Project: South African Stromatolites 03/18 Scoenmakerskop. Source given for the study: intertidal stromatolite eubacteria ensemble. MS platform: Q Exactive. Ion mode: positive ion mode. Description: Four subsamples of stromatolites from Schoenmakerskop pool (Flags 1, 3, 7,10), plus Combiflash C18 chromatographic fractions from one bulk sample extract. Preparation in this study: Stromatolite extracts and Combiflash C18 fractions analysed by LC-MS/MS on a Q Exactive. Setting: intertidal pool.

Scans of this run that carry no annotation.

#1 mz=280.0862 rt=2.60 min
86.0600 7
90.9768 3
111.0264 51
112.0340 4
113.0421 5
159.0298 54
239.0892 100
280.0857 8

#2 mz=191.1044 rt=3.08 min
105.9630 12
116.9661 7
139.9823 15
140.0300 19
167.9772 21
168.0249 21
191.1046 100

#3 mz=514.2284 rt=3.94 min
149.0229 4
155.0703 37
193.0496 24
217.8713 3
237.0763 15
255.0865 3
281.1028 8
346.4014 4
346.9730 3
365.1226 4
409.1505 10
430.0164 4
453.1759 100

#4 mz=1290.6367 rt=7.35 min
83.9442 3
91.9034 8
137.9290 3
147.1173 6
337.0243 15
393.0867 11
425.9120 4
469.1185 10
525.1801 27
581.2427 69
620.0690 4
637.3062 100

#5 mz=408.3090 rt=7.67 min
81.0188 100
90.9769 6
94.0265 43
95.0341 4
108.0422 6
118.9823 5
122.0576 12
136.0738 12
150.0891 19
164.1050 15
178.1203 14
192.1355 12
206.1523 16
221.1759 27
236.1629 7
248.1601 6
250.1777 71
266.1731 11
339.7346 5
364.0374 5
371.4136 5

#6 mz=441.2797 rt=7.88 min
90.9769 21
138.8682 4
147.9660 4
157.0619 4
158.9644 12
306.1961 14
441.2811 100

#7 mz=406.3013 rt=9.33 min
85.1014 45
86.1046 16
149.0236 100
150.0271 41
184.8888 15
213.8040 6
254.1508 6
360.3241 18

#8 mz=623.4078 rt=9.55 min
80.0234 9
95.0493 10
107.0469 5
147.0783 12
148.0861 12
149.0941 16
150.1022 7
161.0937 6
165.1278 10
175.1091 7
211.1092 5
217.1204 8
232.1441 9
245.1520 16
269.1536 5
271.1671 11
303.1738 15
309.1806 10
322.1910 6
323.1983 10
335.1987 6
401.2441 11
415.2613 11
441.2775 9
471.2887 7
531.3455 14
593.4838 5
623.4064 100

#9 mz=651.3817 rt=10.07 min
112.7900 3
127.7924 3
220.7276 3
497.6483 4
603.4175 16
633.3738 28
651.3843 100

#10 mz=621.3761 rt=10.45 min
91.9037 13
313.1807 98
509.6775 5
553.3906 100

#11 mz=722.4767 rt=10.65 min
175.1123 17
213.0913 7
237.0910 4
283.1706 16
329.1174 7
331.1355 6
335.2006 6
337.2167 10
339.2295 12
343.1338 5
351.1969 7
353.2123 29
385.1801 8
425.1753 100
437.1755 45
481.2371 44
481.3009 4
491.2198 4
493.2388 44
515.3115 13
531.2950 4
537.2996 28
547.2852 5
549.3009 15
593.3632 11
605.3632 11
643.4165 11
661.4241 7

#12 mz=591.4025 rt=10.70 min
91.9012 2
91.9060 3
131.0825 2
181.0134 2
440.5089 2
485.3415 6
499.3544 10
573.4647 13
591.4095 100

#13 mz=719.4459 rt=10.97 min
80.1097 2
181.0828 3
263.2856 3
406.3523 3
430.9165 3
533.1378 3
579.7920 3
640.0606 3
671.4784 10
701.4363 21
719.4464 100

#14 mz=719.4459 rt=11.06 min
91.9039 3
100.9602 2
293.0614 2
346.3236 2
653.2739 2
671.4818 13
701.4380 22
719.4432 100

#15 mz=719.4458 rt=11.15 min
91.9033 5
279.2946 3
308.2027 3
321.1098 9
333.3825 4
535.8819 4
571.1382 3
671.4833 15
701.4370 16
719.4446 100

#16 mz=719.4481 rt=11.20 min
91.9054 7
175.0521 4
321.1107 11
327.1945 4
654.4478 5
671.4757 11
686.8717 5
701.4332 16
719.4463 100

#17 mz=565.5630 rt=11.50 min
81.0700 3
91.9046 3
99.0944 2
142.0129 2
210.1207 4
257.7326 2
281.2953 32
282.2795 95
299.3062 25
309.3268 30
310.3108 100
327.3373 21
482.2936 2
565.5621 10

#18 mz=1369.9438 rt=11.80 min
91.9037 2
327.0777 6
383.1413 21
384.1458 6
439.2036 48
440.2071 23
495.2661 100
496.2697 53
551.3287 51
552.3319 30
607.3914 46
608.3949 36
663.4542 58
664.4578 53

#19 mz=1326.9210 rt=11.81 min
91.9034 11
327.0778 6
328.0811 6
383.1394 32
384.1433 9
439.2039 58
440.2063 33
495.2656 100
496.2693 55
551.3301 52
552.3286 26
607.3928 37
608.3934 39
663.4553 24
664.4571 29
1206.0557 6

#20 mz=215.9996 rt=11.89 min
87.9771 100
91.9040 3
111.1170 2
121.1012 4
123.0805 4
144.9778 2
173.9889 63
175.0343 7

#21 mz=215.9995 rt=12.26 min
87.9772 100
147.9973 3
173.9887 59
175.0346 5
175.0981 2

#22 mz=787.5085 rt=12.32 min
182.1729 5
211.8630 5
313.3481 5
472.6983 5
739.5444 17
769.5001 26
787.5080 100

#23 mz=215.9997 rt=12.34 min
77.9064 2
87.9772 100
123.0805 5
126.1070 2
147.1328 2
173.9888 68
175.0339 5
175.0855 3

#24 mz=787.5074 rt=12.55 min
84.0086 5
124.0717 4
649.1139 5
739.5430 12
769.5016 16
787.5086 100

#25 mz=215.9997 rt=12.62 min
87.9772 100
123.0807 4
147.9987 3
173.9889 63
175.0350 3

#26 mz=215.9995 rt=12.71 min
87.9772 100
91.9495 2
123.0804 3
173.9888 58
175.0347 4
189.7703 2

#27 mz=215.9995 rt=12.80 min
87.9772 100
101.0599 3
111.1166 3
121.1008 3
123.0809 4
170.9345 2
173.9888 66
175.0352 4
186.9141 2
187.1892 3

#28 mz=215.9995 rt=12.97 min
87.9772 100
123.0809 6
173.9888 64
175.0349 4

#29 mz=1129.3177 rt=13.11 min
91.0575 96
114.0735 8
149.0452 24
167.0558 67
168.0567 10
221.0844 24
225.0435 57
226.0437 16
227.0229 7
239.0952 93
240.0969 22
281.0512 10
285.0100 37
286.0098 8
295.1050 7
299.0620 100
300.0636 31
344.9768 13
345.9789 8
355.0706 65
356.0706 26
359.0288 72
360.0292 31
373.0804 8
415.0358 8
418.9948 12
429.0892 26
430.0893 18

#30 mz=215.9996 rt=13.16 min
87.9772 100
109.9615 2
111.1171 3
123.0806 3
173.9888 64
175.0350 3

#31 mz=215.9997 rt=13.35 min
87.9772 100
91.9051 3
121.1016 2
123.0806 3
173.9889 64
175.0345 4

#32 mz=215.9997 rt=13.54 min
83.0026 2
87.9772 100
121.1019 3
123.0803 3
144.0912 2
147.9980 3
173.9889 62
175.0346 4

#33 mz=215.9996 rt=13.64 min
87.9772 100
89.0367 2
123.0804 4
136.8478 2
156.9254 2
173.9890 61
174.1030 3
175.0345 6

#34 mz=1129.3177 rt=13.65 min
91.0576 94
114.0736 7
149.0450 23
167.0558 61
168.0564 10
221.0848 18
225.0431 62
226.0434 10
239.0953 86
240.0971 20
281.0507 11
283.0313 8
285.0098 39
286.0111 13
295.1022 11
299.0621 100
300.0630 41
342.9970 8
344.9778 15
355.0708 65
356.0721 30
359.0292 75
360.0301 33
373.0814 8
415.0387 11
418.9974 10
429.0898 30
430.0891 17

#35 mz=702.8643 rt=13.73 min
90.9768 30
158.9644 39
216.9225 2
226.9519 100
294.9396 6
362.9268 20
430.9137 5

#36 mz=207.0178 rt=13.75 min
115.9642 100
116.9721 7
133.9748 38
156.9909 10
165.9912 8
184.0017 14
